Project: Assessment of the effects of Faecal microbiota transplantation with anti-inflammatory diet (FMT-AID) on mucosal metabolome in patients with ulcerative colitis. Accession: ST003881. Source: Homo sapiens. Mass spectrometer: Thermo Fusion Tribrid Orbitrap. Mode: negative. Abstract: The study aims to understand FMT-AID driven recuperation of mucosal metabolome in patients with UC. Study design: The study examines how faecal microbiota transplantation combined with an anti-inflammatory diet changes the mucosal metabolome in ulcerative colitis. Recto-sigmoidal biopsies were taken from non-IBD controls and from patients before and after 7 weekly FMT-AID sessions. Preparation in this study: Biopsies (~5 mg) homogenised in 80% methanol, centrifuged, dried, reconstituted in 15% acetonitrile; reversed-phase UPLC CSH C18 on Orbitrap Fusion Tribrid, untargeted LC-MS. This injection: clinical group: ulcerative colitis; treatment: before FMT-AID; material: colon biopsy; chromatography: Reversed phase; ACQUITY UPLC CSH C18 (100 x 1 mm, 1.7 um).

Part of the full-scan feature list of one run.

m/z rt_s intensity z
113.9261 127 6.7e3 -
119.0234 127 6.3e3 -
216.0337 129 6.2e4 -
151.0223 129 1.9e4 -
234.9531 129 1.2e4 -
172.0615 129 1.0e4 -
199.8812 129 9.8e3 -
98.9489 129 9.7e3 -
255.0124 129 9.6e3 -
251.0774 129 8.0e3 -
199.0976 129 7.8e3 -
112.0039 129 6.9e3 -
208.9170 129 5.6e3 -
71.0137 131 1.2e5 -
185.0067 131 3.3e4 -
212.9807 131 2.4e4 -
170.0458 131 1.7e4 -
261.9419 131 1.5e4 -
234.9626 131 1.5e4 -
200.9718 131 1.5e4 -
252.9968 131 1.4e4 -
221.0781 131 1.0e4 -
115.0058 131 9.3e3 -
244.9617 132 5.2e4 -
73.0293 132 4.3e4 -
361.0891 132 3.8e4 -
250.9787 132 3.3e4 -
305.9318 132 2.1e4 -
277.9369 132 1.5e4 -
206.9888 132 1.3e4 -
150.0182 132 1.2e4 -
196.9851 132 1.1e4 -
269.0530 132 9.2e3 -
168.0302 132 7.4e3 -
371.9010 132 7.2e3 -
160.9392 132 7.0e3 -
187.9336 132 6.8e3 -
247.0937 134 7.2e4 -
161.0091 134 2.9e4 -
231.0148 134 2.5e4 -
151.0063 134 2.4e4 -
360.0768 134 2.0e4 -
199.9813 134 1.9e4 -
291.0349 134 1.1e4 -
151.0306 134 1.1e4 -
234.9774 134 8.9e3 -
162.9338 134 8.8e3 -
90.9940 136 3.9e4 -
289.0194 136 3.4e4 -
151.0289 136 2.9e4 -
287.0012 136 2.6e4 -
302.0506 136 2.2e4 -
108.0202 136 2.1e4 -
312.9492 136 2.0e4 -
352.1137 136 1.3e4 -
290.9444 136 1.2e4 -
256.0440 136 9.8e3 -
207.0682 136 7.4e3 -
170.9414 136 6.2e3 -
205.0718 138 7.8e4 -
395.0959 138 7.4e4 1
152.0231 138 6.3e4 -
280.9843 138 4.4e4 -
250.9516 138 4.4e4 -
303.0596 138 4.2e4 -
249.0032 138 3.4e4 -
267.0373 138 2.7e4 -
325.0415 138 2.7e4 -
270.9756 138 2.2e4 -
270.9852 138 1.4e4 -
348.9716 138 1.2e4 -
280.0137 138 1.2e4 -
248.9936 138 9.8e3 -
313.9592 138 8.7e3 -
184.9857 139 4.6e4 -
236.0039 139 3.6e4 -
151.0226 139 1.9e4 -
151.0048 139 1.6e4 -
227.0538 139 9.1e3 -
448.0770 139 8.8e3 -
115.0171 139 8.6e3 -
318.9997 139 8.1e3 -
252.9164 139 7.6e3 -
98.9642 139 6.9e3 -
197.0317 141 1.8e4 -
284.0257 141 1.7e4 -
151.0461 141 1.6e4 -
118.9984 141 1.2e4 -
155.0461 141 1.0e4 -
480.0674 141 8.1e3 -
260.0454 143 1.6e4 -
259.9339 143 9.0e3 -
116.9259 143 6.8e3 -
412.0611 143 6.2e3 -
75.0094 143 5.9e3 -
146.9658 145 8.6e4 -
191.9463 145 3.4e4 -
329.0852 145 7.3e3 -
324.9887 147 1.9e4 -
157.0141 147 1.7e4 -
206.0493 147 1.6e4 -
300.0256 147 1.5e4 -
370.9963 147 1.5e4 -
238.0254 147 1.1e4 -
196.0615 147 8.2e3 -
186.0408 147 7.7e3 -
231.0987 147 6.4e3 -
316.0416 148 6.0e4 -
383.1226 148 5.2e4 1
310.0247 148 4.7e4 -
456.0839 148 2.4e4 -
378.0122 148 2.2e4 -
307.0553 148 1.2e4 -
289.0577 148 1.2e4 -
327.9971 148 1.1e4 -
215.0286 148 1.1e4 -
523.0531 148 8.8e3 -
410.0785 148 7.0e3 -
182.0458 148 6.4e3 -
189.0404 150 9.1e4 1
198.0384 150 6.1e4 -
175.0611 150 2.2e4 -
273.0731 150 1.6e4 -
424.1365 150 1.3e4 -
384.0291 150 1.1e4 -
196.9849 150 8.5e3 -
392.9768 150 7.8e3 -
328.0329 150 6.6e3 -
88.0402 152 8.0e4 -
91.0128 152 3.5e4 -
260.0090 152 1.8e4 -
243.0547 152 1.7e4 -
333.0578 152 1.2e4 -
419.1003 152 7.5e3 -
173.5383 154 3.6e4 -
244.0595 154 2.3e4 -
331.0785 154 1.7e4 -
289.0761 154 1.4e4 -
299.1349 154 1.1e4 -
274.9733 154 9.7e3 -
313.0984 154 9.5e3 -
304.1152 154 7.5e3 -
110.9756 154 7.0e3 -
419.0260 154 6.7e3 -
101.0050 154 5.8e3 -
360.9983 155 9.9e4 1
333.0941 155 8.8e4 1
341.0299 155 8.5e4 1
341.0392 155 8.1e4 -
387.9849 155 7.4e4 1
319.0784 155 7.2e4 1
357.0553 155 6.8e4 1
379.0373 155 6.8e4 1
91.0127 155 4.1e4 -
90.9945 155 3.4e4 -
200.0565 155 2.3e4 -
290.0650 155 2.1e4 -
455.9723 155 1.8e4 -
140.0352 155 1.6e4 -
373.0204 155 1.2e4 -
456.9904 155 1.0e4 -
594.1792 155 1.0e4 -
349.0891 155 9.0e3 -
72.2667 155 7.5e3 -
473.0741 157 3.4e4 -
276.0177 157 2.9e4 -
289.0775 157 2.7e4 -
278.0182 157 2.6e4 -
110.0246 157 2.3e4 -
258.1097 157 2.3e4 -
243.0697 157 2.0e4 -
269.0589 157 1.5e4 -
326.9720 157 1.2e4 -
437.9674 157 1.2e4 -
342.9875 157 1.2e4 -
511.1432 157 1.1e4 -
541.0615 157 1.1e4 -
327.0239 157 9.6e3 -
317.0209 157 7.9e3 -
326.9811 157 7.4e3 -
346.0056 157 6.9e3 -
167.0349 157 6.8e3 -
301.0210 157 6.2e3 -
377.9559 157 6.0e3 -
275.0100 159 9.4e4 -
321.0154 159 7.4e4 1
312.0951 159 5.9e4 -
418.0970 159 4.5e4 -
90.9939 159 4.4e4 -
406.1046 159 3.3e4 -
474.0918 159 1.1e4 -
363.1074 159 9.1e3 -
486.0841 159 8.7e3 -
196.8851 159 7.9e3 -
318.9996 159 7.7e3 -
428.0865 159 7.5e3 -
389.0029 161 2.4e4 -
370.9978 161 1.9e4 -
342.9973 161 1.4e4 -
89.0154 161 1.3e4 -
